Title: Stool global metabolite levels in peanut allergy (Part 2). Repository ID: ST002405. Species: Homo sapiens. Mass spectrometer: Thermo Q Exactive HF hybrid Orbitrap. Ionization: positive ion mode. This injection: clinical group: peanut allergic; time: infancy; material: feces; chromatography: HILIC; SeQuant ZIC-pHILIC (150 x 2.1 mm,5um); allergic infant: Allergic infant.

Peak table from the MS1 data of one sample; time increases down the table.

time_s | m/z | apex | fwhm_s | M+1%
783 | 274.0932 | 1.0e5 | 20 | 13
785 | 264.1182 | 2.2e5 | 8 | -
785 | 310.1146 | 1.8e5 | 10 | 12
785 | 489.1798 | 1.6e5 | 34 | 25
785 | 146.9808 | 1.5e5 | 136 | -
785 | 274.0911 | 1.1e5 | 28 | 12
785 | 114.0668 | 1.0e5 | 8 | -
785 | 289.1633 | 9.9e4 | 15 | -
786 | 132.1023 | 5.2e5 | 67 | -
787 | 234.1453 | 7.1e5 | 11 | 3
787 | 999.3509 | 2.4e5 | 28 | -
787 | 489.1842 | 1.7e5 | 28 | 19
787 | 507.2123 | 1.4e5 | 36 | -
789 | 657.2369 | 5.6e5 | 22 | 21
789 | 261.1562 | 1.5e5 | 15 | -
789 | 289.1521 | 9.9e4 | 18 | 14
791 | 262.1406 | 1.4e5 | 24 | -
793 | 123.0408 | 4.9e5 | 52 | -
794 | 180.0449 | 1.3e5 | 52 | -
795 | 116.1075 | 2.3e5 | 16 | -
795 | 295.1146 | 1.8e5 | 27 | 15
795 | 262.1393 | 1.7e5 | 9 | 11
797 | 328.1064 | 6.9e5 | 14 | 6
797 | 232.1409 | 6.5e5 | 18 | -
797 | 512.1654 | 1.5e5 | 31 | -
799 | 275.1718 | 1.6e5 | 20 | -
802 | 304.1609 | 3.1e5 | 13 | -
802 | 308.1715 | 1.6e5 | 18 | -
803 | 138.0554 | 3.9e5 | 23 | 8
803 | 186.0766 | 3.7e5 | 23 | 6
803 | 530.2103 | 3.6e5 | 19 | 19
803 | 374.1280 | 2.3e5 | 39 | 14
803 | 658.2571 | 1.3e5 | 13 | 30
803 | 144.0660 | 1.3e5 | 38 | -
803 | 569.1870 | 1.3e5 | 27 | 26
803 | 275.1725 | 1.1e5 | 9 | -
805 | 676.2673 | 7.6e5 | 16 | 26
805 | 530.2070 | 3.6e5 | 23 | 19
805 | 374.1305 | 2.9e5 | 19 | 11
805 | 304.1625 | 2.5e5 | 13 | -
805 | 377.0676 | 2.5e5 | 16 | 10
805 | 527.1570 | 1.8e5 | 57 | -
805 | 280.0491 | 1.1e5 | 18 | -
807 | 266.0698 | 5.7e5 | 10 | 6
807 | 86.0971 | 4.4e5 | 54 | -
807 | 377.0707 | 2.8e5 | 16 | 9
807 | 693.2939 | 2.3e5 | 15 | 31
807 | 379.0862 | 1.5e5 | 19 | 15
807 | 379.0833 | 1.4e5 | 20 | 16
807 | 347.2303 | 1.0e5 | 15 | 21
809 | 161.1289 | 1.6e5 | 23 | -
809 | 383.1145 | 1.2e5 | 16 | -
809 | 347.2278 | 1.1e5 | 15 | 19
810 | 223.0749 | 6.7e5 | 12 | 4
810 | 103.1236 | 4.5e5 | 44 | 4
810 | 105.0429 | 3.0e5 | 13 | -
810 | 204.1346 | 2.7e5 | 13 | 7
810 | 248.1430 | 2.1e5 | 12 | -
811 | 234.0775 | 2.1e5 | 26 | -
813 | 522.2055 | 3.5e5 | 19 | 18
813 | 279.1569 | 1.1e5 | 16 | -
813 | 203.1758 | 9.9e4 | 20 | -
814 | 233.1500 | 1.7e5 | 15 | -
814 | 527.1609 | 1.7e5 | 56 | -
814 | 204.0508 | 1.5e5 | 15 | -
814 | 234.1455 | 1.0e5 | 23 | -
817 | 106.0505 | 1.0e5 | 28 | -
818 | 522.2020 | 3.8e5 | 38 | 22
820 | 715.2472 | 7.9e5 | 53 | -
821 | 338.0915 | 1.5e5 | 12 | -
823 | 338.0891 | 1.2e5 | 12 | -
824 | 374.1307 | 1.2e5 | 32 | -
825 | 319.1615 | 7.7e5 | 13 | 6
827 | 522.2036 | 3.4e5 | 30 | -
828 | 359.0770 | 1.2e5 | 16 | -
829 | 297.1092 | 1.3e5 | 33 | 19
829 | 359.0739 | 1.2e5 | 15 | 18
831 | 290.1701 | 1.5e5 | 24 | 22
831 | 297.1071 | 1.3e5 | 28 | 19
831 | 911.3359 | 1.1e5 | 23 | -
833 | 290.1718 | 1.3e5 | 31 | -
837 | 86.0607 | 1.3e5 | 52 | -
837 | 707.2205 | 1.1e5 | 15 | 31
838 | 366.1083 | 4.3e5 | 17 | 16
838 | 214.0912 | 1.7e5 | 143 | -
838 | 673.2196 | 1.0e5 | 18 | 34
838 | 163.0605 | 1.0e5 | 14 | -
840 | 243.0728 | 6.8e5 | 13 | 4
840 | 343.1237 | 5.3e5 | 15 | 11
840 | 213.0988 | 3.2e5 | 140 | -
840 | 764.7888 | 1.8e5 | 17 | 50
841 | 506.2111 | 1.1e5 | 14 | 23
842 | 668.2607 | 2.0e5 | 15 | -
845 | 764.2888 | 2.7e5 | 18 | 31
845 | 506.2065 | 1.3e5 | 15 | 21
845 | 295.1510 | 1.3e5 | 11 | -
845 | 265.1944 | 1.2e5 | 22 | -
845 | 511.1618 | 1.1e5 | 17 | -
845 | 282.0632 | 1.1e5 | 12 | -
845 | 337.1727 | 1.0e5 | 18 | -
